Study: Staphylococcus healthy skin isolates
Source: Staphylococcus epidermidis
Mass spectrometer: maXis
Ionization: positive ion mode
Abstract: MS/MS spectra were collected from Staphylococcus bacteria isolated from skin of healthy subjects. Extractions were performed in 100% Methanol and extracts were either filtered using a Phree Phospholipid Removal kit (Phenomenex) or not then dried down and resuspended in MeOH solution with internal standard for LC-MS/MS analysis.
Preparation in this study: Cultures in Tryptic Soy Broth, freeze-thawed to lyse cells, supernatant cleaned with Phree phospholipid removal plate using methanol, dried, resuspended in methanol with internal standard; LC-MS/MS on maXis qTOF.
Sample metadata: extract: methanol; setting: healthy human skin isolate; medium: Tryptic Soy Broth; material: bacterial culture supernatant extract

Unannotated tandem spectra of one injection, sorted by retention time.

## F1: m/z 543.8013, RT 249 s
> 86.0936 | 184
> 116.0686 | 423
> 201.1154 | 184
> 215.1351 | 285
> 229.1527 | 999
> 230.1588 | 170
> 233.1400 | 282
> 392.1522 | 175
> 397.2304 | 164
> 473.2822 | 175

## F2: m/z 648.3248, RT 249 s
> 116.0704 | 999
> 229.1540 | 616
> 230.1121 | 468
> 244.1273 | 514
> 295.1153 | 439
> 409.2790 | 337
> 438.1821 | 465
> 506.2491 | 403
> 551.2625 | 619
> 645.3343 | 370

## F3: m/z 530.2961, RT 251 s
> 116.0718 | 194
> 183.1443 | 252
> 215.1381 | 218
> 229.1339 | 270
> 229.1578 | 999
> 241.0824 | 178
> 245.1151 | 259
> 344.1782 | 207
> 522.2560 | 180
> 530.2986 | 709

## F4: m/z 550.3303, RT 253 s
> 228.1414 | 356
> 229.1531 | 999
> 230.1142 | 966
> 245.1139 | 466
> 260.1939 | 340
> 274.0909 | 559
> 312.1637 | 336
> 359.1722 | 426
> 387.1663 | 623
> 501.2478 | 396

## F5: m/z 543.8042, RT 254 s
> 116.0707 | 997
> 215.1356 | 231
> 218.0958 | 155
> 226.1096 | 170
> 229.1530 | 999
> 233.1376 | 599
> 261.1346 | 290
> 282.0617 | 149
> 358.1842 | 261
> 391.8979 | 149

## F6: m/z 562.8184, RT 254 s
> 171.1474 | 455
> 193.0993 | 964
> 199.1528 | 424
> 221.0937 | 605
> 226.1182 | 733
> 229.1531 | 764
> 230.1235 | 505
> 246.1301 | 509
> 342.1760 | 459
> 344.1792 | 999

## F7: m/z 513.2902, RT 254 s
> 120.0764 | 161
> 199.1441 | 369
> 217.1302 | 236
> 229.1566 | 348
> 244.1340 | 369
> 245.1133 | 999
> 285.1345 | 187
> 320.0845 | 215
> 358.1884 | 163
> 402.1804 | 182

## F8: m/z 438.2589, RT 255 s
> 86.0986 | 115
> 97.0855 | 132
> 116.0719 | 999
> 148.0625 | 150
> 183.1428 | 238
> 205.1275 | 147
> 210.1114 | 363
> 281.1508 | 156
> 323.1844 | 339
> 408.2609 | 132

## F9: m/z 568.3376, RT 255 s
> 193.0954 | 510
> 215.1349 | 147
> 221.0897 | 208
> 226.1188 | 290
> 229.1498 | 157
> 230.1110 | 999
> 231.1154 | 177
> 269.1817 | 103
> 339.1997 | 105
> 361.1574 | 101

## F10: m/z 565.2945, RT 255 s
> 116.0728 | 86
> 171.1490 | 89
> 193.0982 | 258
> 221.0912 | 419
> 222.0945 | 113
> 226.1149 | 152
> 229.1535 | 192
> 230.1121 | 999
> 231.1145 | 156
> 344.1797 | 178

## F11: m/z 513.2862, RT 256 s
> 159.1018 | 204
> 160.1149 | 283
> 171.1453 | 192
> 195.1163 | 300
> 227.1013 | 249
> 229.1510 | 566
> 239.1823 | 217
> 245.1095 | 999
> 246.1178 | 224
> 342.1791 | 300

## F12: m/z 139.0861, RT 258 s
> 138.1007 | 98
> 138.1293 | 171
> 139.0843 | 999
> 139.2932 | 35

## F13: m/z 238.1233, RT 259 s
> 95.0865 | 45
> 163.0774 | 140
> 172.1113 | 43
> 179.0463 | 45
> 191.1467 | 45
> 211.0255 | 37
> 220.1033 | 53
> 238.1245 | 999

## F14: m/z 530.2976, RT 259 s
> 116.0608 | 137
> 118.0821 | 139
> 189.0668 | 156
> 229.1542 | 999
> 230.1151 | 177
> 295.1398 | 191
> 300.1444 | 174
> 302.1173 | 212
> 414.1800 | 152
> 530.3041 | 420

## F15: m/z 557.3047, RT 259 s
> 101.0713 | 69
> 229.1598 | 106
> 245.1113 | 999
> 246.1178 | 86
> 259.1805 | 140
> 287.1751 | 84
> 342.1786 | 89
> 343.1748 | 69
> 360.1915 | 202
> 361.1889 | 74

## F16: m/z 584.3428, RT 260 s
> 116.0674 | 373
> 211.1785 | 394
> 215.1386 | 918
> 216.1423 | 312
> 229.1569 | 296
> 243.1469 | 629
> 244.1530 | 327
> 370.2073 | 378
> 437.2668 | 356
> 584.3345 | 999

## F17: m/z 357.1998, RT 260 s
> 132.0933 | 83
> 175.1398 | 89
> 177.0832 | 106
> 179.0525 | 244
> 183.1450 | 80
> 210.0817 | 108
> 229.1502 | 973
> 247.1153 | 999
> 248.1215 | 88
> 275.1125 | 310

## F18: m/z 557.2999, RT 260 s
> 130.0469 | 244
> 217.1266 | 240
> 229.1552 | 712
> 245.1099 | 999
> 263.1332 | 397
> 322.6516 | 237
> 327.2103 | 297
> 360.1891 | 846
> 554.3461 | 321
> 555.2662 | 231

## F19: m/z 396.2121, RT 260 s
> 117.0926 | 219
> 211.1274 | 110
> 229.1539 | 999
> 258.0622 | 204
> 259.0823 | 113
> 325.1361 | 599
> 326.1447 | 270
> 331.1077 | 109
> 353.1318 | 286
> 394.1534 | 104

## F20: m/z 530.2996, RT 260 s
> 200.0674 | 209
> 227.1213 | 122
> 229.1535 | 999
> 244.1284 | 130
> 255.1153 | 153
> 284.0942 | 138
> 284.1501 | 175
> 299.1445 | 143
> 366.2031 | 157
> 530.3047 | 522

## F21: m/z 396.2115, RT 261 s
> 86.0958 | 73
> 132.1063 | 67
> 136.0727 | 72
> 183.1488 | 149
> 229.1535 | 999
> 230.1573 | 118
> 258.0683 | 62
> 325.1411 | 364
> 353.1384 | 262
> 354.1433 | 59

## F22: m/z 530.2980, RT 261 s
> 188.0417 | 144
> 200.0674 | 295
> 206.0491 | 111
> 229.1568 | 999
> 230.1595 | 219
> 273.1281 | 122
> 274.1368 | 107
> 299.1414 | 146
> 300.1353 | 110
> 530.2958 | 284

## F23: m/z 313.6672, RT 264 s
> 116.0701 | 999
> 117.0733 | 57
> 188.0436 | 155
> 205.0695 | 64
> 206.0557 | 102
> 211.1451 | 92
> 273.1317 | 801
> 274.1339 | 152
> 301.1280 | 305
> 302.1330 | 66

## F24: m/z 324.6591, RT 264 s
> 183.1470 | 918
> 185.1671 | 360
> 197.0677 | 353
> 197.1166 | 326
> 211.1423 | 584
> 213.0676 | 999
> 233.0791 | 462
> 273.1344 | 591
> 274.1401 | 374
> 280.1525 | 340

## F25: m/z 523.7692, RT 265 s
> 84.0816 | 188
> 177.0951 | 156
> 227.1016 | 198
> 229.1584 | 999
> 273.1122 | 156
> 303.0368 | 166
> 312.1871 | 158
> 386.2159 | 256
> 399.1881 | 183
> 408.2503 | 361

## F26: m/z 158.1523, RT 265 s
> 158.0609 | 258
> 158.0895 | 93
> 158.1306 | 358
> 158.1531 | 999

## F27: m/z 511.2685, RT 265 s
> 199.1376 | 793
> 227.1189 | 261
> 229.1323 | 268
> 229.1559 | 820
> 245.1143 | 999
> 273.1262 | 292
> 301.1395 | 515
> 398.1890 | 800
> 509.2758 | 323
> 511.2676 | 336

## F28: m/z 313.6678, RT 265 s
> 116.0700 | 999
> 117.0747 | 96
> 183.1460 | 148
> 184.1585 | 95
> 188.0394 | 91
> 205.0890 | 93
> 211.1432 | 116
> 231.1228 | 309
> 273.1346 | 848
> 301.1266 | 250

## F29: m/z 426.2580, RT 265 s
> 105.0389 | 247
> 215.0628 | 217
> 215.0909 | 180
> 215.1379 | 999
> 216.1242 | 165
> 263.0824 | 175
> 301.1321 | 160
> 309.1795 | 551
> 411.0938 | 156
> 426.2553 | 253

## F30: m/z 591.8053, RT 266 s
> 116.0541 | 162
> 116.0684 | 503
> 209.1343 | 207
> 215.1451 | 145
> 245.1147 | 999
> 246.1004 | 167
> 266.1844 | 156
> 364.1631 | 171
> 396.1690 | 165
> 562.1240 | 151

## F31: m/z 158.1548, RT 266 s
> 130.0604 | 142
> 158.1545 | 999

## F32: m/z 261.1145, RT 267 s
> 136.0718 | 919
> 203.1287 | 999
> 222.0582 | 739
> 230.0445 | 799
> 243.0752 | 520

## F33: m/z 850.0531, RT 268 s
> 183.1452 | 131
> 217.1387 | 180
> 229.1207 | 172
> 229.1556 | 140
> 245.1061 | 156
> 299.9265 | 184
> 360.1830 | 180
> 655.9849 | 138
> 807.9965 | 999
> 808.9924 | 228

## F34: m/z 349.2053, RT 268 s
> 166.0709 | 272
> 211.1439 | 300
> 229.1608 | 844
> 230.1419 | 534
> 231.1240 | 951
> 232.1226 | 331
> 233.1386 | 348
> 259.1152 | 999
> 267.0932 | 251
> 349.2010 | 245

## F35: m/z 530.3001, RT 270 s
> 225.0892 | 175
> 229.1550 | 999
> 250.1652 | 265
> 266.0938 | 177
> 271.0909 | 177
> 291.1310 | 169
> 318.1712 | 169
> 351.2309 | 172
> 377.6752 | 236
> 530.2939 | 608

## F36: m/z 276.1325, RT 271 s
> 98.0580 | 430
> 167.0593 | 476
> 184.1328 | 876
> 191.1283 | 999
> 233.1374 | 891
> 238.0949 | 553
> 241.1533 | 507
> 246.1149 | 584
> 248.0012 | 845
> 259.1707 | 599

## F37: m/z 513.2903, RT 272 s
> 199.1469 | 172
> 213.1170 | 144
> 218.1349 | 124
> 229.1557 | 164
> 244.1414 | 149
> 245.1136 | 999
> 295.1524 | 123
> 314.1819 | 167
> 342.1771 | 139
> 399.2050 | 159

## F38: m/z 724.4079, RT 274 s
> 229.1529 | 381
> 243.1332 | 545
> 247.0737 | 266
> 248.1598 | 924
> 249.1694 | 394
> 342.1461 | 807
> 360.1586 | 999
> 361.1650 | 262
> 459.2290 | 707
> 575.3412 | 334

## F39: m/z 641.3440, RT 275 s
> 199.1067 | 136
> 227.0994 | 165
> 229.1214 | 74
> 245.1244 | 54
> 310.1923 | 93
> 328.1957 | 65
> 342.1794 | 65
> 344.1801 | 999
> 345.1835 | 211
> 472.2419 | 58

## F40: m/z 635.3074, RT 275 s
> 211.1474 | 237
> 229.1531 | 355
> 357.1740 | 999
> 358.1736 | 322
> 376.1827 | 410
> 469.1921 | 234
> 520.2454 | 665
> 522.2079 | 203
> 524.2075 | 210
> 635.3104 | 386

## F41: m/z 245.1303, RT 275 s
> 120.0824 | 999
> 174.1310 | 577
> 181.1659 | 750
> 190.0010 | 207
> 209.1546 | 319
> 219.0958 | 310
> 227.1626 | 465
> 227.2092 | 431

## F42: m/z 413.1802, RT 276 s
> 167.0579 | 298
> 168.0693 | 172
> 174.0701 | 172
> 185.0658 | 164
> 196.0689 | 162
> 230.0705 | 170
> 280.1444 | 999
> 308.1320 | 426
> 309.1343 | 216
> 384.1747 | 159

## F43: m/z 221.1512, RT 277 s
> 165.0998 | 109
> 168.9870 | 57
> 221.1517 | 999

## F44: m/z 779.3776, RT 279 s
> 167.1465 | 267
> 226.1187 | 398
> 229.1550 | 505
> 230.1184 | 338
> 254.1574 | 270
> 308.1268 | 999
> 327.1578 | 348
> 472.2473 | 388
> 694.0126 | 295
> 779.3874 | 505

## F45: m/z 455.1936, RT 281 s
> 132.0973 | 151
> 141.0075 | 170
> 167.0607 | 199
> 211.1209 | 156
> 229.1526 | 204
> 233.0785 | 323
> 245.0758 | 552
> 280.1424 | 999
> 281.1458 | 262
> 308.1405 | 776

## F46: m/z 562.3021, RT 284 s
> 118.0895 | 400
> 170.1164 | 245
> 199.1081 | 507
> 227.1031 | 571
> 229.1530 | 247
> 231.0987 | 252
> 245.1026 | 307
> 295.1655 | 895
> 342.1820 | 321
> 344.1800 | 999

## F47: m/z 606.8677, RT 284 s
> 129.1074 | 381
> 228.1362 | 721
> 229.1411 | 453
> 256.0731 | 910
> 260.2004 | 937
> 274.0848 | 598
> 341.2172 | 429
> 387.1723 | 999
> 388.1709 | 371
> 500.2554 | 759

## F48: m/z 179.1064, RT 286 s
> 123.0907 | 80
> 133.9748 | 116
> 179.1034 | 999

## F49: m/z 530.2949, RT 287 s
> 127.0904 | 276
> 229.1542 | 999
> 255.1515 | 273
> 256.1194 | 194
> 305.1113 | 228
> 376.2130 | 297
> 392.1819 | 198
> 463.7498 | 232
> 493.2334 | 181
> 530.2872 | 685

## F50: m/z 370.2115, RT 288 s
> 86.0975 | 67
> 188.0453 | 69
> 206.0538 | 101
> 211.1421 | 82
> 229.1161 | 80
> 229.1544 | 999
> 230.1624 | 101
> 273.1315 | 467
> 274.1414 | 77
> 301.1289 | 329

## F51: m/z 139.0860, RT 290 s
> 121.0781 | 281
> 139.0870 | 999

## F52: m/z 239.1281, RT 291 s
> 97.0989 | 999
> 142.9467 | 980
> 163.0624 | 288
> 164.0694 | 922
> 179.0753 | 346

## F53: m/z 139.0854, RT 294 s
> 80.9521 | 91
> 110.0788 | 78
> 120.0506 | 98
> 121.0637 | 126
> 139.0837 | 999

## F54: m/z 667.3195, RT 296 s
> 167.0594 | 29
> 185.0722 | 27
> 195.0505 | 25
> 213.0613 | 28
> 244.1316 | 12
> 264.1112 | 449
> 265.1103 | 80
> 266.1210 | 14
> 292.1063 | 999
> 293.1104 | 159

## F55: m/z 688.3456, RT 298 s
> 183.1478 | 471
> 211.1414 | 423
> 229.1548 | 181
> 250.0592 | 166
> 268.0725 | 507
> 326.2054 | 999
> 335.1493 | 766
> 363.1494 | 347
> 573.2792 | 414
> 688.3507 | 298

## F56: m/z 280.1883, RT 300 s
> 84.0461 | 173
> 166.0833 | 114
> 175.0809 | 77
> 193.9344 | 66
> 233.1288 | 120
> 251.1186 | 154
> 264.2004 | 138
> 265.1306 | 149
> 278.1873 | 151
> 280.1862 | 999

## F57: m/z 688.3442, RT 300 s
> 183.1475 | 395
> 211.1415 | 434
> 229.1536 | 999
> 230.1115 | 340
> 326.2108 | 596
> 327.2140 | 371
> 364.1514 | 371
> 364.1708 | 355
> 460.2149 | 304
> 688.3478 | 446

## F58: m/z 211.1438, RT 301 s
> 95.0838 | 33
> 98.0580 | 90
> 102.0983 | 45
> 127.1177 | 44
> 149.0616 | 42
> 183.1552 | 109
> 192.0946 | 41
> 193.0751 | 31
> 193.1218 | 54
> 211.1409 | 999

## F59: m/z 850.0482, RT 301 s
> 183.0835 | 94
> 231.0741 | 103
> 248.9240 | 97
> 339.9460 | 182
> 355.1664 | 93
> 726.8288 | 92
> 808.0007 | 999
> 808.9990 | 195
> 809.0515 | 105
> 850.0469 | 260

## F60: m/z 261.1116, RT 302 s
> 137.0772 | 154
> 163.0916 | 183
> 219.0805 | 166
> 224.1679 | 102
> 231.0407 | 157
> 232.1126 | 163
> 243.1205 | 186
> 261.1084 | 999
